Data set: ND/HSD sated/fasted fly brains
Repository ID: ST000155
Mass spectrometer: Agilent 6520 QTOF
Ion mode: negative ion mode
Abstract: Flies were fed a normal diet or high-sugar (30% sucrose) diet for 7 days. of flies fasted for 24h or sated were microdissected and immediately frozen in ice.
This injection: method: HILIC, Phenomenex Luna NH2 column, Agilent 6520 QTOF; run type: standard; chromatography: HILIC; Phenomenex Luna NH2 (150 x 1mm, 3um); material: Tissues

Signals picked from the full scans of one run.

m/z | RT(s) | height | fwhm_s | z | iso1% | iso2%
242.176 | 599 | 1.1e4 | 15 | 1 | 15 | -
243.179 | 600 | 1.8e3 | 10 | - | - | -
125.043 | 635 | 4.2e3 | 72 | - | - | -
161.009 | 636 | 4.9e3 | 78 | - | - | -
178.966 | 636 | 2.2e3 | 77 | - | - | -
286.901 | 716 | 1.8e3 | 36 | - | - | -
310.931 | 723 | 1.9e3 | 15 | - | - | -
254.961 | 726 | 2.7e3 | 19 | - | - | -
352.941 | 728 | 1.9e3 | 14 | - | - | -
270.939 | 729 | 3.0e3 | 45 | - | - | -
286.972 | 730 | 2.9e3 | 46 | - | - | -
230.926 | 731 | 1.8e3 | 32 | - | - | -
345.013 | 733 | 2.1e3 | 16 | - | - | -
368.975 | 736 | 1.9e3 | 40 | - | - | -
127.001 | 738 | 2.1e3 | 20 | - | - | -
141.016 | 739 | 4.1e4 | 58 | - | - | -
59.015 | 739 | 1.1e4 | 60 | - | - | -
188.939 | 739 | 1.0e4 | 70 | - | - | -
334.895 | 739 | 3.5e3 | 56 | - | - | -
198.965 | 740 | 3.2e3 | 77 | - | - | -
223.025 | 740 | 2.1e3 | 11 | - | - | -
294.903 | 742 | 5.9e3 | 59 | - | - | -
400.867 | 742 | 3.2e3 | 50 | - | - | -
352.862 | 742 | 1.9e3 | 64 | - | - | -
350.869 | 742 | 1.9e3 | 34 | - | - | -
246.980 | 743 | 6.3e3 | 52 | - | - | -
328.983 | 743 | 3.9e3 | 47 | - | - | -
181.008 | 743 | 2.5e3 | 54 | - | - | -
345.014 | 743 | 1.9e3 | 26 | - | - | -
232.927 | 745 | 2.6e3 | 7 | - | - | -
142.020 | 747 | 2.4e3 | 55 | - | - | -
305.022 | 747 | 2.4e3 | 44 | - | - | -
352.944 | 747 | 1.9e3 | 35 | - | - | -
204.969 | 748 | 3.3e3 | 56 | - | - | -
176.983 | 749 | 9.9e3 | 92 | - | - | -
310.930 | 749 | 1.8e3 | 31 | - | - | -
437.086 | 750 | 5.5e3 | 16 | 1 | 23 | -
194.939 | 751 | 2.9e3 | 120 | - | - | -
156.954 | 752 | 2.1e3 | 52 | - | - | -
94.981 | 752 | 1.8e3 | 56 | - | - | -
228.931 | 753 | 4.0e3 | 70 | - | - | -
122.967 | 756 | 3.4e3 | 102 | - | - | -
223.029 | 756 | 1.9e3 | 19 | - | - | -
254.959 | 760 | 2.6e3 | 89 | - | - | -
156.953 | 762 | 2.2e3 | 57 | - | - | -
270.937 | 764 | 2.1e3 | 21 | - | - | -
116.963 | 787 | 4.3e3 | 144 | - | - | -
98.952 | 791 | 1.8e3 | 111 | - | - | -
248.972 | 794 | 2.1e3 | 43 | - | - | -
138.942 | 795 | 1.9e3 | 149 | - | - | -
163.024 | 798 | 3.8e3 | 23 | - | - | -
223.044 | 799 | 2.4e3 | 51 | - | - | -
204.913 | 802 | 2.6e3 | 85 | - | - | -
194.939 | 815 | 2.5e3 | 74 | - | - | -
173.957 | 857 | 2.3e3 | 166 | - | - | -
136.937 | 861 | 3.3e3 | 133 | - | - | -
210.918 | 869 | 1.9e3 | 29 | - | - | -
195.051 | 875 | 2.8e3 | 23 | - | - | -
223.045 | 875 | 2.2e3 | 37 | - | - | -
174.955 | 903 | 2.0e3 | 105 | - | - | -
154.947 | 905 | 1.2e4 | 141 | - | - | -
172.957 | 908 | 2.0e4 | 165 | - | - | -
132.936 | 910 | 2.2e3 | 94 | - | - | -
210.918 | 913 | 1.8e3 | 38 | - | - | -
957.970 | 920 | 1.8e3 | 340 | - | - | -
232.924 | 927 | 1.1e4 | 100 | - | - | -
233.924 | 939 | 1.9e3 | 99 | - | - | -
292.891 | 941 | 4.0e3 | 69 | - | - | -
286.911 | 942 | 3.2e3 | 97 | 1 | 19 | -
234.922 | 942 | 1.8e3 | 68 | - | - | -
310.901 | 943 | 2.4e3 | 82 | - | - | -
426.022 | 952 | 2.4e3 | 14 | - | - | -
684.082 | 953 | 5.6e3 | 16 | 1 | 28 | 8
1012.635 | 954 | 2.0e3 | 10 | 2 | 70 | -
738.019 | 954 | 1.9e3 | 20 | 1 | 27 | -
540.054 | 955 | 3.8e5 | 12 | 1 | 18 | 4
662.101 | 955 | 2.3e5 | 13 | 1 | 25 | 6
578.009 | 955 | 3.6e4 | 17 | 1 | 19 | 12
993.659 | 955 | 1.0e4 | 9 | 2 | 90 | -
836.065 | 955 | 5.7e3 | 10 | 1 | 37 | 23
408.011 | 955 | 4.1e3 | 12 | 1 | 13 | -
601.079 | 955 | 2.3e3 | 10 | 2 | 57 | -
576.028 | 955 | 1.8e3 | 14 | 1 | 31 | -
346.055 | 955 | 1.8e3 | 7 | - | - | -
562.035 | 956 | 1.5e4 | 17 | 1 | 21 | 6
756.023 | 957 | 2.4e3 | 19 | - | - | -
722.039 | 958 | 2.9e3 | 20 | - | - | -
208.934 | 964 | 2.4e3 | 18 | - | - | -
210.924 | 965 | 1.9e3 | 30 | - | - | -
247.040 | 967 | 2.2e3 | 8 | 1 | 22 | -
234.924 | 973 | 1.9e3 | 9 | - | - | -
700.057 | 975 | 3.1e3 | 12 | 1 | 29 | 14
247.042 | 976 | 2.3e3 | 55 | - | - | -
370.867 | 996 | 2.1e3 | 28 | - | - | -
210.923 | 1010 | 2.1e3 | 40 | - | - | -
288.909 | 1012 | 2.3e3 | 65 | - | - | -
364.889 | 1012 | 1.9e3 | 51 | - | - | -
288.907 | 1031 | 2.5e3 | 23 | - | - | -
288.910 | 1047 | 3.0e3 | 23 | - | - | -
174.954 | 1068 | 1.8e3 | 12 | - | - | -
293.891 | 1077 | 3.1e3 | 128 | - | - | -
136.937 | 1078 | 4.7e3 | 174 | - | - | -
430.835 | 1079 | 2.1e3 | 93 | - | - | -
154.947 | 1080 | 1.6e4 | 175 | - | - | -
172.958 | 1081 | 2.5e4 | 177 | - | - | -
311.902 | 1082 | 1.9e3 | 65 | - | - | -
352.858 | 1088 | 3.5e3 | 107 | - | - | -
174.956 | 1088 | 3.0e3 | 178 | - | - | -
155.947 | 1091 | 2.1e3 | 84 | - | - | -
173.958 | 1094 | 3.2e3 | 175 | - | - | -
292.891 | 1096 | 1.2e4 | 141 | - | - | -
366.886 | 1096 | 2.6e3 | 83 | 1 | 24 | 22
234.923 | 1097 | 3.8e3 | 114 | - | - | -
287.912 | 1104 | 2.2e3 | 54 | - | - | -
364.889 | 1106 | 4.8e3 | 81 | - | - | -
310.902 | 1112 | 6.8e3 | 120 | - | - | -
370.869 | 1112 | 4.7e3 | 103 | - | - | -
442.866 | 1112 | 1.8e3 | 76 | - | - | -
233.924 | 1114 | 4.3e3 | 123 | - | - | -
312.901 | 1114 | 1.8e3 | 11 | - | - | -
294.890 | 1118 | 2.7e3 | 114 | - | - | -
286.912 | 1120 | 1.1e4 | 80 | - | - | -
258.921 | 1120 | 2.3e3 | 83 | - | - | -
214.914 | 1120 | 2.1e3 | 94 | - | - | -
306.077 | 1121 | 3.7e3 | 26 | - | - | -
210.931 | 1121 | 2.7e3 | 45 | - | - | -
232.925 | 1124 | 2.5e4 | 162 | - | - | -
288.909 | 1125 | 5.5e3 | 86 | - | - | -
274.882 | 1125 | 2.3e3 | 50 | - | - | -
208.935 | 1129 | 5.6e3 | 67 | - | - | -
412.825 | 1132 | 1.9e3 | 78 | - | - | -
456.832 | 1132 | 1.9e3 | 10 | - | - | -
474.841 | 1133 | 5.7e3 | 9 | 1 | 33 | 25
396.865 | 1133 | 5.3e3 | 10 | 1 | 37 | 23
164.012 | 1133 | 2.0e3 | 6 | - | - | -
291.084 | 1134 | 2.9e4 | 6 | 1 | 11 | -
329.032 | 1134 | 2.7e4 | 9 | 1 | 11 | 4
248.973 | 1134 | 5.6e3 | 7 | - | - | -
329.030 | 1135 | 2.7e4 | 6 | 1 | 12 | 4
534.809 | 1135 | 2.5e3 | 13 | - | - | -
336.898 | 1136 | 6.7e3 | 36 | 1 | 25 | 17
344.006 | 1137 | 8.1e3 | 6 | - | - | -
399.103 | 1137 | 1.9e3 | 6 | - | - | -
173.014 | 1143 | 5.4e3 | 10 | - | - | -
117.030 | 1145 | 2.3e4 | 11 | - | - | -
73.039 | 1145 | 2.8e3 | 11 | - | - | -
133.025 | 1146 | 1.1e5 | 9 | 1 | 5 | -
115.014 | 1146 | 2.7e4 | 12 | 1 | 5 | -
71.023 | 1146 | 5.2e3 | 12 | - | - | -
275.032 | 1147 | 8.7e3 | 9 | 1 | 10 | 6
313.016 | 1147 | 4.6e3 | 8 | - | - | -
464.955 | 1147 | 4.5e3 | 7 | 1 | 25 | -
310.006 | 1147 | 2.8e3 | 8 | - | - | -
572.085 | 1147 | 2.5e3 | 13 | - | - | -
274.035 | 1147 | 2.1e3 | 9 | - | - | -
386.979 | 1148 | 3.1e4 | 6 | 1 | 18 | 12
137.038 | 1148 | 1.4e4 | 9 | - | - | -
390.993 | 1148 | 7.1e3 | 10 | 1 | 18 | -
291.093 | 1148 | 4.2e3 | 4 | - | - | -
279.046 | 1148 | 2.7e3 | 4 | - | - | -
165.030 | 1149 | 2.7e3 | 8 | 1 | 13 | -
207.081 | 1149 | 2.4e3 | 11 | - | - | -
305.035 | 1151 | 6.5e3 | 7 | - | - | -
449.001 | 1151 | 2.1e3 | 12 | - | - | -
380.978 | 1152 | 2.0e3 | 9 | - | - | -
171.009 | 1153 | 8.9e4 | 9 | 1 | 4 | -
401.029 | 1153 | 4.7e4 | 10 | 1 | 10 | -
459.035 | 1153 | 3.0e4 | 9 | 1 | 12 | -
138.982 | 1153 | 8.2e3 | 13 | - | - | -
230.017 | 1153 | 5.5e3 | 8 | - | - | -
423.011 | 1153 | 2.0e3 | 7 | - | - | -
402.993 | 1154 | 7.9e3 | 8 | 1 | 14 | -
424.973 | 1154 | 7.4e3 | 8 | 1 | 16 | -
482.987 | 1154 | 4.0e3 | 11 | 1 | 19 | -
78.962 | 1154 | 3.0e3 | 11 | - | - | -
426.938 | 1154 | 2.8e3 | 11 | 1 | 22 | -
96.972 | 1155 | 1.9e4 | 13 | - | - | -
248.987 | 1155 | 1.4e4 | 4 | - | - | -
306.992 | 1155 | 1.2e4 | 14 | - | - | -
212.965 | 1155 | 9.9e3 | 13 | 1 | 10 | 8
154.951 | 1155 | 6.1e3 | 4 | - | - | -
468.994 | 1155 | 2.7e3 | 12 | - | - | -
453.019 | 1155 | 2.7e3 | 7 | - | - | -
442.986 | 1155 | 2.5e3 | 10 | - | - | -
344.026 | 1155 | 2.4e3 | 10 | - | - | -
495.063 | 1155 | 2.1e3 | 10 | - | - | -
431.038 | 1156 | 3.7e4 | 11 | 1 | 12 | -
489.044 | 1156 | 3.5e4 | 10 | 1 | 13 | -
461.044 | 1156 | 2.8e4 | 11 | 1 | 14 | -
270.969 | 1156 | 9.4e3 | 12 | - | - | -
384.971 | 1156 | 6.8e3 | 11 | 1 | 17 | -
174.953 | 1156 | 3.0e3 | 6 | - | - | -
542.071 | 1157 | 2.6e4 | 10 | 1 | 20 | 5
265.044 | 1157 | 7.8e3 | 14 | - | - | -
696.143 | 1157 | 6.6e3 | 11 | 1 | 28 | -
454.983 | 1157 | 5.4e3 | 11 | - | - | -
512.988 | 1157 | 4.7e3 | 11 | - | - | -
712.139 | 1157 | 4.5e3 | 13 | 1 | 34 | -
437.047 | 1157 | 3.5e3 | 7 | - | - | -
514.951 | 1157 | 1.9e3 | 12 | - | - | -
